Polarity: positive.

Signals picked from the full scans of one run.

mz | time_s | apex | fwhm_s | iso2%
161.971 | 821 | 6.1e0 | 4 | -
112.519 | 822 | 3.2e1 | 15 | -
128.953 | 822 | 1.0e1 | 6 | -
491.262 | 822 | 7.2e0 | 5 | -
312.261 | 822 | 2.0e1 | 8 | -
113.964 | 823 | 2.1e1 | 14 | -
156.985 | 823 | 1.5e1 | 4 | -
223.988 | 824 | 2.6e1 | 8 | -
165.986 | 824 | 2.2e1 | 6 | -
160.985 | 824 | 6.1e0 | 4 | -
639.095 | 824 | 4.1e0 | 4 | -
101.071 | 824 | 2.1e1 | 13 | -
284.910 | 824 | 2.1e1 | 12 | -
100.957 | 824 | 9.6e0 | 3 | -
110.020 | 825 | 3.2e1 | 8 | -
117.960 | 825 | 1.2e1 | 4 | -
465.266 | 826 | 2.7e1 | 4 | -
112.701 | 826 | 6.1e0 | 4 | -
927.261 | 826 | 4.1e0 | 5 | -
110.966 | 826 | 6.1e0 | 3 | -
115.966 | 827 | 3.1e1 | 31 | -
115.969 | 828 | 2.4e1 | 10 | -
496.452 | 828 | 6.1e0 | 4 | -
138.978 | 828 | 1.4e1 | 7 | -
101.509 | 828 | 1.3e1 | 12 | -
751.510 | 828 | 9.3e0 | 3 | -
313.911 | 828 | 9.1e0 | 5 | -
101.071 | 829 | 2.1e1 | 4 | -
142.995 | 829 | 1.8e1 | 7 | -
117.964 | 829 | 1.6e1 | 5 | -
101.965 | 830 | 7.1e0 | 12 | -
165.992 | 830 | 2.0e1 | 8 | -
774.564 | 830 | 3.0e0 | 5 | -
110.016 | 831 | 2.3e1 | 11 | -
149.023 | 831 | 5.5e0 | 6 | -
223.993 | 831 | 3.2e1 | 3 | -
256.919 | 832 | 1.3e1 | 5 | -
111.441 | 832 | 4.1e0 | 6 | -
114.012 | 832 | 1.1e1 | 7 | -
137.967 | 832 | 1.1e1 | 5 | -
161.966 | 832 | 1.0e1 | 4 | -
102.135 | 832 | 6.1e0 | 4 | -
746.566 | 833 | 1.4e1 | 4 | -
615.462 | 833 | 5.1e0 | 6 | -
144.979 | 835 | 1.5e1 | 2 | -
708.474 | 835 | 4.1e0 | 4 | -
141.959 | 835 | 3.1e1 | 5 | -
286.909 | 835 | 1.2e1 | 4 | -
285.910 | 835 | 5.1e0 | 5 | -
112.518 | 836 | 3.4e1 | 42 | -
101.010 | 836 | 1.1e1 | 9 | -
141.987 | 836 | 2.5e1 | 3 | -
526.423 | 837 | 9.3e0 | 6 | -
274.868 | 837 | 8.1e0 | 6 | -
102.133 | 838 | 9.3e0 | 6 | -
245.876 | 839 | 2.1e1 | 3 | -
178.998 | 839 | 7.1e0 | 3 | -
100.964 | 839 | 6.1e0 | 4 | -
186.981 | 840 | 3.6e1 | 3 | -
223.988 | 840 | 2.3e1 | 2 | -
138.974 | 840 | 9.1e0 | 3 | -
100.958 | 840 | 6.2e0 | 14 | -
113.514 | 840 | 5.1e0 | 10 | -
146.982 | 840 | 4.1e0 | 5 | -
145.959 | 840 | 2.4e1 | 3 | -
624.652 | 840 | 4.1e0 | 5 | -
110.020 | 841 | 2.9e1 | 12 | -
117.958 | 841 | 1.4e1 | 6 | -
570.478 | 841 | 1.1e1 | 3 | -
101.963 | 841 | 7.1e0 | 3 | -
453.782 | 841 | 6.1e0 | 3 | -
835.646 | 841 | 5.1e0 | 5 | -
270.094 | 842 | 2.1e1 | 3 | -
101.505 | 842 | 1.2e1 | 13 | -
144.985 | 842 | 9.5e0 | 2 | -
145.954 | 842 | 2.4e1 | 7 | -
100.011 | 842 | 2.2e1 | 14 | -
101.012 | 842 | 1.5e1 | 6 | -
117.963 | 842 | 1.3e1 | 11 | -
485.115 | 842 | 7.1e0 | 4 | -
751.525 | 843 | 1.1e1 | 4 | -
130.967 | 843 | 8.1e0 | 5 | -
245.886 | 843 | 2.2e1 | 5 | -
185.987 | 843 | 6.5e0 | 3 | -
112.971 | 844 | 6.1e0 | 3 | -
371.115 | 844 | 4.5e0 | 5 | -
270.601 | 844 | 1.3e1 | 3 | -
114.016 | 844 | 9.1e0 | 4 | -
378.343 | 844 | 8.6e0 | 3 | -
685.092 | 845 | 7.1e0 | 2 | -
752.520 | 845 | 6.1e0 | 4 | -
311.258 | 845 | 3.5e1 | 5 | -
286.910 | 845 | 1.4e1 | 8 | -
536.176 | 845 | 8.1e0 | 5 | -
417.261 | 846 | 1.2e1 | 3 | -
508.175 | 846 | 4.1e0 | 4 | -
165.982 | 846 | 1.4e1 | 3 | -
449.245 | 846 | 6.9e0 | 3 | -
541.190 | 847 | 2.7e1 | 11 | -
526.434 | 847 | 1.6e1 | 7 | -
707.485 | 847 | 1.0e1 | 6 | -
506.241 | 847 | 1.5e1 | 6 | -
352.305 | 847 | 9.8e0 | 6 | -
271.095 | 848 | 2.2e1 | 7 | -
137.967 | 848 | 9.1e0 | 2 | -
102.125 | 849 | 7.1e0 | 7 | -
158.959 | 849 | 2.0e1 | 6 | -
113.966 | 849 | 1.8e1 | 16 | -
140.946 | 849 | 7.1e0 | 4 | -
101.506 | 850 | 1.7e1 | 8 | -
443.349 | 850 | 1.4e1 | 3 | -
539.526 | 850 | 4.1e0 | 3 | -
153.961 | 850 | 8.1e0 | 4 | -
502.433 | 850 | 5.1e0 | 5 | -
467.428 | 850 | 4.1e0 | 3 | -
290.612 | 851 | 1.4e1 | 9 | -
130.967 | 851 | 5.1e0 | 9 | -
282.912 | 852 | 1.2e1 | 4 | -
113.517 | 852 | 6.1e0 | 6 | -
505.254 | 852 | 3.8e1 | 5 | -
110.523 | 852 | 3.0e0 | 4 | -
271.095 | 853 | 2.0e1 | 7 | -
156.987 | 853 | 8.9e0 | 4 | -
154.966 | 853 | 2.0e1 | 6 | -
453.418 | 854 | 4.1e0 | 5 | -
494.805 | 854 | 8.1e0 | 5 | -
142.993 | 855 | 1.8e1 | 4 | -
101.509 | 855 | 1.1e1 | 6 | -
102.126 | 855 | 1.0e1 | 2 | -
178.991 | 855 | 9.1e0 | 6 | -
312.268 | 855 | 1.1e1 | 7 | -
183.964 | 855 | 8.1e0 | 5 | -
245.887 | 856 | 2.4e1 | 4 | -
663.474 | 856 | 5.4e0 | 5 | -
145.956 | 856 | 2.7e1 | 6 | -
271.095 | 856 | 2.0e1 | 7 | -
505.251 | 857 | 3.6e1 | 4 | -
539.525 | 857 | 3.0e0 | 5 | -
641.108 | 858 | 1.1e1 | 2 | -
245.882 | 858 | 2.3e1 | 3 | -
112.962 | 858 | 1.1e1 | 4 | -
715.189 | 858 | 1.1e1 | 6 | -
602.580 | 858 | 6.1e0 | 5 | -
492.458 | 858 | 5.1e0 | 6 | -
466.256 | 859 | 3.1e1 | 4 | -
408.363 | 859 | 7.6e0 | 3 | -
662.653 | 859 | 7.1e0 | 6 | -
101.005 | 859 | 8.1e0 | 4 | -
165.990 | 860 | 1.6e1 | 7 | -
467.450 | 860 | 7.2e0 | 5 | -
483.272 | 861 | 1.8e1 | 5 | -
114.015 | 861 | 9.4e0 | 12 | -
113.522 | 861 | 4.1e0 | 6 | -
270.593 | 861 | 9.1e0 | 5 | -
125.971 | 861 | 8.7e0 | 3 | -
641.105 | 862 | 9.1e0 | 4 | -
100.958 | 863 | 9.2e0 | 4 | -
149.022 | 863 | 6.1e0 | 6 | -
443.343 | 863 | 2.0e1 | 5 | -
144.983 | 863 | 1.6e1 | 12 | -
590.542 | 863 | 5.1e0 | 5 | -
117.961 | 864 | 1.3e1 | 8 | -
145.955 | 864 | 3.0e1 | 4 | -
256.919 | 864 | 2.0e1 | 6 | -
399.305 | 864 | 1.1e1 | 4 | -
114.022 | 864 | 8.1e0 | 3 | -
245.883 | 865 | 2.6e1 | 2 | -
112.097 | 865 | 6.1e0 | 4 | -
180.977 | 865 | 6.1e0 | 5 | -
111.969 | 865 | 4.8e0 | 6 | -
544.477 | 865 | 3.0e0 | 6 | -
506.244 | 866 | 1.4e1 | 5 | -
607.610 | 866 | 7.1e0 | 3 | -
634.624 | 866 | 6.1e0 | 3 | -
715.171 | 866 | 1.0e1 | 3 | -
183.957 | 866 | 8.1e0 | 3 | -
542.204 | 866 | 7.1e0 | 5 | -
539.190 | 867 | 3.4e1 | 6 | -
378.351 | 867 | 7.1e0 | 4 | -
160.979 | 867 | 6.3e0 | 6 | -
111.704 | 867 | 5.1e0 | 3 | -
270.610 | 867 | 5.1e0 | 3 | -
245.877 | 867 | 1.8e1 | 3 | -
618.588 | 867 | 8.1e0 | 4 | -
113.142 | 867 | 3.0e0 | 5 | -
313.905 | 868 | 1.4e1 | 2 | -
101.509 | 868 | 1.3e1 | 9 | -
101.010 | 868 | 9.0e0 | 9 | -
630.628 | 868 | 6.1e0 | 4 | -
102.127 | 868 | 1.2e1 | 6 | -
354.947 | 868 | 6.1e0 | 4 | -
284.914 | 869 | 3.1e1 | 16 | -
560.498 | 869 | 6.1e0 | 4 | -
112.968 | 869 | 4.1e0 | 4 | -
142.987 | 870 | 1.7e1 | 4 | -
337.283 | 870 | 7.1e0 | 5 | -
113.517 | 870 | 6.1e0 | 9 | -
566.570 | 870 | 6.1e0 | 3 | -
102.082 | 870 | 4.8e0 | 5 | -
241.885 | 870 | 2.3e1 | 4 | -
314.278 | 870 | 1.2e1 | 3 | -
715.192 | 870 | 1.1e1 | 4 | -
114.016 | 870 | 8.1e0 | 4 | -
109.100 | 870 | 4.1e0 | 4 | -
616.579 | 871 | 5.1e0 | 3 | -
115.968 | 871 | 2.7e1 | 12 | -
564.544 | 871 | 8.1e0 | 4 | -
702.544 | 871 | 7.3e0 | 5 | -
582.605 | 871 | 6.1e0 | 3 | -
552.561 | 871 | 5.1e0 | 2 | -
614.474 | 871 | 4.2e0 | 4 | -
536.520 | 872 | 8.1e0 | 8 | -
453.778 | 872 | 1.2e1 | 3 | -
149.020 | 872 | 9.1e0 | 2 | -
102.092 | 872 | 7.8e0 | 5 | -
165.990 | 874 | 1.9e1 | 10 | -
594.595 | 874 | 9.1e0 | 3 | -
282.906 | 874 | 8.1e0 | 4 | -
101.013 | 874 | 1.1e1 | 7 | -
927.240 | 874 | 9.1e0 | 6 | -
245.882 | 875 | 3.0e1 | 4 | -
149.034 | 875 | 4.1e0 | 5 | -
505.259 | 875 | 3.2e1 | 7 | -
256.262 | 875 | 2.9e1 | 6 | -
270.094 | 875 | 2.3e1 | 6 | -
167.990 | 875 | 8.1e0 | 4 | -
648.653 | 875 | 7.1e0 | 6 | -
111.692 | 875 | 4.1e0 | 4 | -
579.165 | 876 | 8.1e0 | 5 | -
622.634 | 876 | 6.1e0 | 3 | -
539.192 | 876 | 3.7e1 | 5 | -
524.531 | 876 | 6.1e0 | 5 | -
241.886 | 877 | 2.6e1 | 3 | -
145.960 | 877 | 2.6e1 | 5 | -
145.956 | 877 | 3.5e1 | 22 | -
138.978 | 877 | 1.1e1 | 6 | -
242.886 | 877 | 8.1e0 | 5 | -
481.485 | 877 | 6.2e0 | 5 | -
171.149 | 877 | 4.1e0 | 4 | -
113.964 | 878 | 1.5e1 | 6 | -
639.128 | 878 | 1.3e1 | 6 | -
554.540 | 878 | 6.5e0 | 4 | -
102.130 | 878 | 1.7e1 | 2 | -
574.547 | 878 | 7.1e0 | 4 | -
124.961 | 878 | 6.1e0 | 5 | -
520.497 | 879 | 1.2e1 | 6 | -
536.521 | 879 | 8.1e0 | 4 | -
187.980 | 879 | 6.1e0 | 5 | -
271.092 | 879 | 1.2e1 | 5 | -
467.267 | 879 | 1.2e1 | 3 | -
137.962 | 879 | 1.0e1 | 4 | -
367.180 | 879 | 7.1e0 | 4 | -
103.962 | 879 | 6.1e0 | 4 | -
142.992 | 880 | 2.3e1 | 5 | -
780.249 | 880 | 1.1e1 | 3 | -
146.977 | 880 | 9.1e0 | 4 | -
367.621 | 880 | 9.1e0 | 6 | -
156.993 | 880 | 6.1e0 | 5 | -
114.017 | 880 | 1.6e1 | 6 | -
604.564 | 880 | 8.1e0 | 4 | -
272.890 | 880 | 6.1e0 | 4 | -
682.369 | 881 | 9.1e0 | 4 | -
606.614 | 881 | 9.1e0 | 5 | -
543.181 | 881 | 6.8e0 | 5 | -
654.330 | 881 | 3.2e1 | 4 | -
685.108 | 881 | 1.0e1 | 4 | -
399.301 | 881 | 1.0e1 | 3 | -
182.196 | 882 | 8.1e0 | 6 | -
635.622 | 882 | 5.1e0 | 4 | -
558.490 | 882 | 3.1e0 | 4 | -
480.454 | 882 | 1.4e1 | 5 | -
636.305 | 882 | 9.1e0 | 5 | -
128.947 | 882 | 8.1e0 | 6 | -
634.604 | 882 | 7.1e0 | 4 | -
147.953 | 883 | 6.1e0 | 4 | -
146.982 | 883 | 6.1e0 | 5 | -
114.068 | 883 | 4.1e0 | 5 | -
115.963 | 883 | 2.2e1 | 11 | -
506.456 | 883 | 1.3e1 | 5 | -
650.651 | 883 | 9.1e0 | 3 | -
525.523 | 883 | 6.1e0 | 6 | -
113.963 | 884 | 1.5e1 | 6 | -
117.961 | 884 | 9.0e0 | 4 | -
295.896 | 884 | 7.1e0 | 4 | -
584.479 | 884 | 9.1e0 | 2 | -
616.581 | 884 | 7.1e0 | 2 | -
566.574 | 885 | 1.3e1 | 5 | -
582.579 | 885 | 1.1e1 | 4 | -
604.603 | 885 | 1.1e1 | 4 | -
548.568 | 885 | 7.4e0 | 5 | -
142.995 | 885 | 1.8e1 | 5 | -
536.510 | 885 | 1.2e1 | 2 | -
524.523 | 885 | 9.1e0 | 6 | -
141.987 | 886 | 3.7e1 | 4 | -
566.562 | 886 | 1.6e1 | 5 | -
223.989 | 886 | 3.4e1 | 8 | -
313.270 | 886 | 2.4e1 | 4 | -
590.567 | 886 | 1.2e1 | 5 | -
111.871 | 886 | 6.1e0 | 3 | -
606.599 | 887 | 1.3e1 | 6 | -
654.332 | 887 | 1.0e1 | 3 | -
647.656 | 887 | 8.1e0 | 4 | -
100.960 | 887 | 6.1e0 | 4 | -
112.979 | 887 | 3.0e0 | 4 | -
482.432 | 887 | 8.8e0 | 4 | -
138.975 | 888 | 1.0e1 | 6 | -
506.490 | 888 | 1.0e1 | 4 | -
224.996 | 888 | 1.0e1 | 5 | -
137.970 | 889 | 1.0e1 | 6 | -
596.611 | 889 | 9.1e0 | 4 | -
484.475 | 889 | 8.1e0 | 3 | -
518.469 | 889 | 1.0e1 | 4 | -
588.569 | 889 | 7.1e0 | 5 | -
539.192 | 890 | 2.9e1 | 4 | -
102.126 | 890 | 1.4e1 | 5 | -
687.123 | 890 | 1.0e1 | 6 | -
448.252 | 890 | 1.7e1 | 6 | -
313.903 | 890 | 1.2e1 | 3 | -
578.200 | 890 | 9.1e0 | 3 | -
583.577 | 890 | 5.1e0 | 6 | -
690.715 | 890 | 3.3e0 | 5 | -
505.254 | 891 | 3.1e1 | 7 | -
282.278 | 891 | 2.9e1 | 8 | -
103.954 | 891 | 4.1e0 | 6 | -
128.948 | 892 | 5.4e0 | 4 | -
156.993 | 893 | 9.8e0 | 3 | -
100.958 | 893 | 1.0e1 | 5 | -
648.633 | 893 | 9.1e0 | 7 | -
507.468 | 893 | 9.1e0 | 4 | -
526.430 | 893 | 8.1e0 | 3 | -
454.446 | 893 | 6.1e0 | 4 | -
594.587 | 895 | 2.5e1 | 5 | -
109.519 | 895 | 1.0e1 | 2 | -
240.880 | 895 | 7.5e0 | 6 | -
536.523 | 895 | 2.0e1 | 3 | -
578.585 | 895 | 1.8e1 | 5 | -
125.979 | 895 | 7.1e0 | 4 | -
244.888 | 896 | 2.3e1 | 8 | -
506.460 | 896 | 1.5e1 | 6 | -
493.442 | 896 | 6.1e0 | 2 | -
604.580 | 896 | 2.0e1 | 4 | -
448.266 | 897 | 1.4e1 | 5 | -
638.640 | 897 | 1.1e1 | 6 | -
140.470 | 897 | 8.1e0 | 5 | -
171.147 | 897 | 5.1e0 | 4 | -
102.130 | 897 | 1.7e1 | 5 | -
538.521 | 897 | 1.2e1 | 3 | -
302.890 | 897 | 1.0e1 | 3 | -
271.095 | 897 | 7.1e0 | 5 | -
145.955 | 898 | 3.7e1 | 9 | -
146.980 | 898 | 1.7e1 | 6 | -
482.470 | 898 | 1.5e1 | 3 | -
113.518 | 898 | 1.2e1 | 6 | -
110.974 | 898 | 1.2e1 | 4 | -
487.353 | 898 | 8.1e0 | 10 | -
496.483 | 898 | 1.6e1 | 4 | -
313.901 | 898 | 1.6e1 | 5 | -
512.513 | 898 | 1.4e1 | 7 | -
600.556 | 899 | 8.1e0 | 5 | -
533.484 | 899 | 7.1e0 | 4 | -
273.171 | 900 | 1.0e1 | 4 | -
579.539 | 900 | 5.1e0 | 4 | -
536.508 | 900 | 1.5e1 | 4 | -
224.989 | 900 | 1.3e1 | 4 | -
640.153 | 900 | 5.1e0 | 4 | -
241.890 | 901 | 3.5e1 | 8 | -
564.539 | 901 | 2.1e1 | 2 | -
927.244 | 901 | 1.5e1 | 7 | -
313.277 | 901 | 1.7e1 | 4 | -
109.519 | 901 | 1.2e1 | 7 | -
188.984 | 901 | 1.2e1 | 6 | -
550.534 | 902 | 2.1e1 | 6 | -
507.248 | 902 | 1.1e1 | 6 | -
110.017 | 902 | 3.5e1 | 4 | -
470.482 | 902 | 1.4e1 | 3 | -
484.474 | 902 | 9.8e0 | 3 | -
164.002 | 902 | 6.1e0 | 4 | -
110.021 | 903 | 3.3e1 | 8 | -
244.888 | 903 | 3.0e1 | 5 | -
100.962 | 903 | 2.2e1 | 6 | -
524.524 | 903 | 2.0e1 | 3 | -
536.520 | 903 | 1.8e1 | 8 | -
101.962 | 903 | 6.9e0 | 4 | -
646.650 | 903 | 1.4e1 | 5 | -
595.583 | 903 | 1.1e1 | 6 | -
665.674 | 903 | 9.9e0 | 7 | -
558.509 | 903 | 9.1e0 | 4 | -
611.630 | 903 | 8.1e0 | 6 | -
256.912 | 904 | 2.6e1 | 6 | -
167.989 | 904 | 1.5e1 | 5 | -
650.657 | 904 | 1.2e1 | 3 | -
519.472 | 904 | 1.0e1 | 3 | -
544.490 | 904 | 1.0e1 | 5 | -
157.083 | 904 | 5.1e0 | 4 | -
113.966 | 904 | 2.7e1 | 9 | -
112.908 | 904 | 6.7e0 | 5 | -
452.438 | 904 | 6.1e0 | 5 | -
522.500 | 905 | 2.8e1 | 8 | -
548.521 | 905 | 1.8e1 | 8 | -
185.982 | 905 | 1.3e1 | 5 | -
